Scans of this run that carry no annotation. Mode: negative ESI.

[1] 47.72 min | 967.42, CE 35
above 20% of base peak at m/z 884.426, 923.347, 931.355.

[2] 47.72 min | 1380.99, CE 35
above 20% of base peak at m/z 453.650, 1140.118, 1292.870.

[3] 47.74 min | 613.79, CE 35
above 20% of base peak at m/z 595.085.

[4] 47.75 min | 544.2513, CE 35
above 20% of base peak at m/z 203.157, 316.285, 340.311, 413.421.
5-20% at m/z 192.159, 272.263, 415.299, 500.334.
below 5% at m/z 187.082, 369.329.

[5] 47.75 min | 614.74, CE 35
above 20% of base peak at m/z 441.007.

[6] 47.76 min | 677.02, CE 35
above 20% of base peak at m/z 386.151, 631.133.

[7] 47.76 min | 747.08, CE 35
above 20% of base peak at m/z 596.051, 702.483, 703.315.

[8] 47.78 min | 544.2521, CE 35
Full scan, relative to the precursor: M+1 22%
above 20% of base peak at m/z 203.105, 316.179, 340.289, 413.406, 415.342.
5-20% at m/z 192.147, 272.285, 369.328, 500.323.
below 5% at m/z 187.174.

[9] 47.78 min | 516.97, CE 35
above 20% of base peak at m/z 256.390, 427.840, 434.373.

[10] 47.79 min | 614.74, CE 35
above 20% of base peak at m/z 598.949.
5-20% at m/z 592.504.

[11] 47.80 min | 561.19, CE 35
above 20% of base peak at m/z 446.068, 543.999.

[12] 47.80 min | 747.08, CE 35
above 20% of base peak at m/z 565.471, 608.087, 656.160, 725.055.

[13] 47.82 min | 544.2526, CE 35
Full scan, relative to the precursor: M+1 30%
above 20% of base peak at m/z 203.141, 316.169, 340.198, 413.320, 415.344.
5-20% at m/z 192.137, 272.180, 369.295, 500.395.
below 5% at m/z 187.116.

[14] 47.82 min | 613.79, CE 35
above 20% of base peak at m/z 494.964, 575.164.

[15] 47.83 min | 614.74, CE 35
above 20% of base peak at m/z 508.532, 554.220, 569.676, 572.038, 597.369.

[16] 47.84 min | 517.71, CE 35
above 20% of base peak at m/z 401.530, 473.351.

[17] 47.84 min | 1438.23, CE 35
above 20% of base peak at m/z 918.623, 946.035, 1067.205, 1122.320, 1145.150, 1274.308, 1331.163, 1356.689, 1361.800, 1416.088.

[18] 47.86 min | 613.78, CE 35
above 20% of base peak at m/z 416.380, 545.322, 554.907, 567.380.
5-20% at m/z 410.380.

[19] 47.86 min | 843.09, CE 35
above 20% of base peak at m/z 806.111, 821.479.
5-20% at m/z 693.620, 760.350, 781.163, 798.804.

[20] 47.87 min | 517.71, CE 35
above 20% of base peak at m/z 257.052, 332.244, 479.312, 499.200.
5-20% at m/z 384.317, 429.276.

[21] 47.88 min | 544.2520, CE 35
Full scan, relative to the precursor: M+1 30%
above 20% of base peak at m/z 203.131, 316.250, 317.345, 340.204, 341.297, 413.301, 414.350, 415.278.
5-20% at m/z 204.151, 501.324.

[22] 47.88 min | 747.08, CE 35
above 20% of base peak at m/z 387.899, 418.257, 532.301, 729.958.

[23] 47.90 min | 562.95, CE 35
above 20% of base peak at m/z 292.940, 342.376, 544.216, 545.075.

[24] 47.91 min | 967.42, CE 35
above 20% of base peak at m/z 719.427, 772.679, 781.377, 806.083, 847.381, 901.713, 936.068, 951.190.

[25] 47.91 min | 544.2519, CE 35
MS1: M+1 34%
above 20% of base peak at m/z 203.097, 316.279, 340.242, 341.329, 413.311.
5-20% at m/z 272.205, 317.312, 414.426, 415.430, 500.491.

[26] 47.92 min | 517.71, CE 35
above 20% of base peak at m/z 459.610, 469.732, 474.198.

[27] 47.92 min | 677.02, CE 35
above 20% of base peak at m/z 546.357, 571.471, 630.440, 659.257.

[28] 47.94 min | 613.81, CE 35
above 20% of base peak at m/z 469.445, 552.056, 567.040, 571.351.
5-20% at m/z 395.135.

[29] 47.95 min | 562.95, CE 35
above 20% of base peak at m/z 505.036, 544.401, 553.424.
5-20% at m/z 515.612, 517.363.

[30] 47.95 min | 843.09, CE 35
above 20% of base peak at m/z 822.023, 824.749.
5-20% at m/z 462.664, 526.390, 644.476, 724.958, 768.281.

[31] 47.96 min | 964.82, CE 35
above 20% of base peak at m/z 805.293, 834.591, 902.808, 947.893, 955.992.

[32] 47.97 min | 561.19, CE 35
above 20% of base peak at m/z 356.175, 383.353, 401.360, 473.176, 506.075, 515.242, 541.280.

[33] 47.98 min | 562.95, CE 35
above 20% of base peak at m/z 326.131, 373.743, 450.105, 473.262, 518.260, 545.257.

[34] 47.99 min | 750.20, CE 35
above 20% of base peak at m/z 331.267, 718.461, 731.551.

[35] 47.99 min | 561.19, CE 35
above 20% of base peak at m/z 375.088, 498.858, 519.350, 543.342.
5-20% at m/z 271.161, 544.275.

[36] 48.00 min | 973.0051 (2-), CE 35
above 20% of base peak at m/z 751.523, 822.466, 823.140, 848.794, 851.212, 857.593, 866.438, 948.992, 952.214, 958.457.

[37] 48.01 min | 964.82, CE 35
above 20% of base peak at m/z 658.983, 754.544, 932.880.

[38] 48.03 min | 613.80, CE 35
above 20% of base peak at m/z 330.954, 411.286, 552.254, 569.977, 596.342.

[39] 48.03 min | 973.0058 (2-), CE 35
above 20% of base peak at m/z 822.751, 857.822, 875.120, 949.036, 949.651, 958.383.
5-20% at m/z 751.507, 851.551, 876.081, 952.307.

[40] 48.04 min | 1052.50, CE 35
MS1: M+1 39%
above 20% of base peak at m/z 1034.504, 1035.559.
5-20% at m/z 468.465, 565.258, 824.638.
below 5% at m/z 808.410, 877.562, 905.406, 972.523, 1017.580.

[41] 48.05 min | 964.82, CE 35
above 20% of base peak at m/z 526.642, 927.009, 942.749.

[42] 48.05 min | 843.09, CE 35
above 20% of base peak at m/z 417.499, 744.232, 760.136, 799.309, 806.116, 821.689.
5-20% at m/z 798.174.

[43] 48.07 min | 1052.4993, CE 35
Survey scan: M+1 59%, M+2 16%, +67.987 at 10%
above 20% of base peak at m/z 1034.514.
5-20% at m/z 468.325, 565.314, 808.328, 905.531, 906.730, 923.586, 1016.553, 1035.437.
below 5% at m/z 824.320.

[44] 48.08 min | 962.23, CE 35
above 20% of base peak at m/z 432.157, 695.547, 773.887, 855.919, 886.789.
5-20% at m/z 601.362.

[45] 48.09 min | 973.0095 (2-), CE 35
above 20% of base peak at m/z 751.512, 822.681, 851.141, 857.792, 875.248, 949.270, 958.042, 958.696.
5-20% at m/z 801.752, 860.288.

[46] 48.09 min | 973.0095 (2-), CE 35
above 20% of base peak at m/z 822.568, 851.185, 857.541, 875.365, 949.330, 958.290.
5-20% at m/z 744.887, 751.344, 866.186, 952.503.

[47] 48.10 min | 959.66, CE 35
above 20% of base peak at m/z 940.056.
5-20% at m/z 791.635, 940.900.

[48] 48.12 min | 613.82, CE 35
above 20% of base peak at m/z 336.924, 415.397, 539.987, 595.040, 596.494.
5-20% at m/z 425.461, 495.559, 567.003.

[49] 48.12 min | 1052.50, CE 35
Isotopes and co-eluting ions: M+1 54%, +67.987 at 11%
above 20% of base peak at m/z 1034.535.
5-20% at m/z 468.503, 565.432, 711.564, 824.563, 877.457, 906.727, 921.706, 1017.280, 1035.712.

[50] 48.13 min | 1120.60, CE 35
above 20% of base peak at m/z 972.729, 1022.958, 1034.557.

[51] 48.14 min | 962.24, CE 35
above 20% of base peak at m/z 648.075, 694.547, 736.599, 943.200, 944.381.

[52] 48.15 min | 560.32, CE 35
above 20% of base peak at m/z 524.121, 542.179.
5-20% at m/z 543.601.

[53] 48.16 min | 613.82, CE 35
above 20% of base peak at m/z 247.169, 329.047, 399.331, 493.920, 517.046, 553.945.

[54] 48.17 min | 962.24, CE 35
above 20% of base peak at m/z 432.571, 775.643, 943.634.

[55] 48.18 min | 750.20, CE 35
above 20% of base peak at m/z 554.952, 691.588, 698.413, 731.911, 732.769, 741.115.
5-20% at m/z 421.982, 740.252.

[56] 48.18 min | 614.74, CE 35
above 20% of base peak at m/z 438.260, 453.305, 497.436, 571.911, 596.208.
5-20% at m/z 372.410, 525.390, 554.523.

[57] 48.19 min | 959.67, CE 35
above 20% of base peak at m/z 828.497, 869.937, 915.669, 941.688.
5-20% at m/z 562.830.

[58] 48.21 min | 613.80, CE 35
above 20% of base peak at m/z 556.113, 594.467.
5-20% at m/z 552.284, 558.999.

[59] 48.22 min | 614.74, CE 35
above 20% of base peak at m/z 525.386, 527.044, 568.863.
5-20% at m/z 373.747, 578.090, 597.363.

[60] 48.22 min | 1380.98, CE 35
above 20% of base peak at m/z 579.433.
5-20% at m/z 672.359.

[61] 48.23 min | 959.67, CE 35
above 20% of base peak at m/z 940.133, 941.061.
5-20% at m/z 886.736.

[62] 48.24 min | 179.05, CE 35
above 20% of base peak at m/z 118.959, 130.929, 135.037, 143.018, 151.107, 161.001.
5-20% at m/z 92.965, 98.978, 112.955, 164.089.

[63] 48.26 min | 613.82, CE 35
above 20% of base peak at m/z 424.500, 574.517.

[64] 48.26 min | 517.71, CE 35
above 20% of base peak at m/z 258.315, 264.099, 427.340, 471.377, 473.253, 490.352, 497.396, 499.248.

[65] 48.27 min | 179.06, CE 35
above 20% of base peak at m/z 88.866, 123.116, 134.885, 142.914, 160.854, 163.904.
5-20% at m/z 86.910, 118.986, 120.995, 124.881.

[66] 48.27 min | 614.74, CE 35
above 20% of base peak at m/z 358.730, 454.350, 463.163, 554.057.
5-20% at m/z 550.918, 552.871.

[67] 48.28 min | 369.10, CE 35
above 20% of base peak at m/z 323.172.
below 5% at m/z 143.102, 273.232, 307.159, 325.271, 333.093, 351.060.

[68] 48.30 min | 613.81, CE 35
above 20% of base peak at m/z 425.129, 595.482, 596.309.

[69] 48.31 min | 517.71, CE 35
above 20% of base peak at m/z 260.865, 417.235, 432.309, 443.232, 499.350, 500.307.
5-20% at m/z 270.210, 427.229, 471.167.

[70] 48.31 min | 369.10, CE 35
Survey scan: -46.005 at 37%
above 20% of base peak at m/z 323.128.
5-20% at m/z 351.137.
below 5% at m/z 333.380, 334.052.

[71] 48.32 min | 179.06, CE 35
above 20% of base peak at m/z 86.908, 104.140, 112.916, 118.888, 130.953, 134.971, 143.055, 160.999, 163.979.
5-20% at m/z 149.009.

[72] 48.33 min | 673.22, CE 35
above 20% of base peak at m/z 296.695, 356.217, 492.497, 508.371, 513.459, 551.345, 595.488, 599.755, 633.897, 655.038.

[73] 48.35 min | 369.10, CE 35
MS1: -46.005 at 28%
above 20% of base peak at m/z 323.191.
below 5% at m/z 241.144, 269.162, 324.783, 333.225, 341.032, 350.387, 351.271.

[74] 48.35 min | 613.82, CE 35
above 20% of base peak at m/z 276.272, 497.295, 517.270, 551.837, 569.752, 596.803, 605.221.

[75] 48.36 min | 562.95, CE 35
above 20% of base peak at m/z 383.277, 473.379, 545.281.

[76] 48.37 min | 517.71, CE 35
above 20% of base peak at m/z 453.438, 471.242, 472.021, 499.455.
5-20% at m/z 339.008, 358.291.

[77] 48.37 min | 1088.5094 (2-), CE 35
above 20% of base peak at m/z 1044.879, 1057.756, 1066.565, 1067.203.
5-20% at m/z 1035.736, 1052.043, 1058.515.
below 5% at m/z 996.179, 1071.265, 1274.552.

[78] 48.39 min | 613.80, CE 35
above 20% of base peak at m/z 525.412, 551.923, 594.920, 596.084.

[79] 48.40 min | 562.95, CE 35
above 20% of base peak at m/z 397.506, 544.550.
5-20% at m/z 359.611, 518.504.

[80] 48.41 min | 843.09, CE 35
above 20% of base peak at m/z 299.561, 597.359, 760.546, 798.997.

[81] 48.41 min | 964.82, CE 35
above 20% of base peak at m/z 645.240, 834.882, 836.632, 867.482, 915.502, 917.476.

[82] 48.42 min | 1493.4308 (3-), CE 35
above 20% of base peak at m/z 1436.005, 1588.813.
5-20% at m/z 1282.483, 1304.746, 1357.090, 1436.919, 1444.554, 1445.160, 1453.443, 1479.032.

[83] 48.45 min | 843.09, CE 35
above 20% of base peak at m/z 568.308, 665.183, 720.895, 754.252, 821.346.
5-20% at m/z 784.849.

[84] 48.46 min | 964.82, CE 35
above 20% of base peak at m/z 857.530.

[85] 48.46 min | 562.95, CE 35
above 20% of base peak at m/z 459.365.

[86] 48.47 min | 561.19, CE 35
above 20% of base peak at m/z 397.027, 497.095.

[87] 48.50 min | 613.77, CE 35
above 20% of base peak at m/z 466.777, 482.957, 556.936.

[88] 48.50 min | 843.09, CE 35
above 20% of base peak at m/z 596.332, 636.853, 732.897, 775.459, 824.641, 825.504.

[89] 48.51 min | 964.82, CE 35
above 20% of base peak at m/z 915.997, 949.799.
5-20% at m/z 934.061.

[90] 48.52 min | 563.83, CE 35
above 20% of base peak at m/z 466.050.

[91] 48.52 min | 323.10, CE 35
above 20% of base peak at m/z 100.948, 161.046, 203.130, 233.003, 263.269, 277.168.
5-20% at m/z 179.000, 235.250, 261.330, 278.919.

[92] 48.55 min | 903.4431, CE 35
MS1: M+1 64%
above 20% of base peak at m/z 374.316, 527.359, 885.549.
5-20% at m/z 489.398, 715.372, 733.444, 738.448, 841.292, 888.135.
below 5% at m/z 357.258.

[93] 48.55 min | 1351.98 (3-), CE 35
above 20% of base peak at m/z 752.425, 1159.934, 1246.194, 1278.419, 1593.672, 1641.977, 1642.947, 1731.023, 1783.166, 1792.065.

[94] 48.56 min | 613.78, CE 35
above 20% of base peak at m/z 467.331.

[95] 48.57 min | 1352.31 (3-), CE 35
above 20% of base peak at m/z 1159.893, 1240.437, 1246.454, 1273.183, 1278.644, 1593.765, 1642.202, 1642.859, 1783.489, 1869.829.

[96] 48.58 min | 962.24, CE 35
above 20% of base peak at m/z 351.094, 482.399, 879.297, 887.074, 944.054, 946.602, 953.466.
5-20% at m/z 343.310, 722.687, 940.681.

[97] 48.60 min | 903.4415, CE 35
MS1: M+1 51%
above 20% of base peak at m/z 374.210, 885.472.
5-20% at m/z 489.359, 527.412, 733.447, 738.415, 841.611.
below 5% at m/z 471.241, 528.303, 621.577.

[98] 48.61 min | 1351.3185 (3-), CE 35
above 20% of base peak at m/z 1240.292, 1246.325, 1252.227, 1272.833, 1278.595, 1593.544, 1633.327, 1642.013, 1642.983, 1869.659.

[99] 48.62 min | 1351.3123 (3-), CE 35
above 20% of base peak at m/z 1166.133, 1240.334, 1246.114, 1246.738, 1273.108, 1278.864, 1594.035, 1642.251, 1643.207, 1792.458.

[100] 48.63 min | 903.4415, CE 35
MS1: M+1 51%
above 20% of base peak at m/z 374.184, 885.513, 886.503.
5-20% at m/z 489.407, 490.400, 527.347, 694.553, 733.385, 734.385, 738.412.

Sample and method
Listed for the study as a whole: food metagenome, blank sample
Acquired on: LTQ-FT (Thermo Fisher Scientific)
Sample: organism: food metagenome; food: Liquid milk
Project: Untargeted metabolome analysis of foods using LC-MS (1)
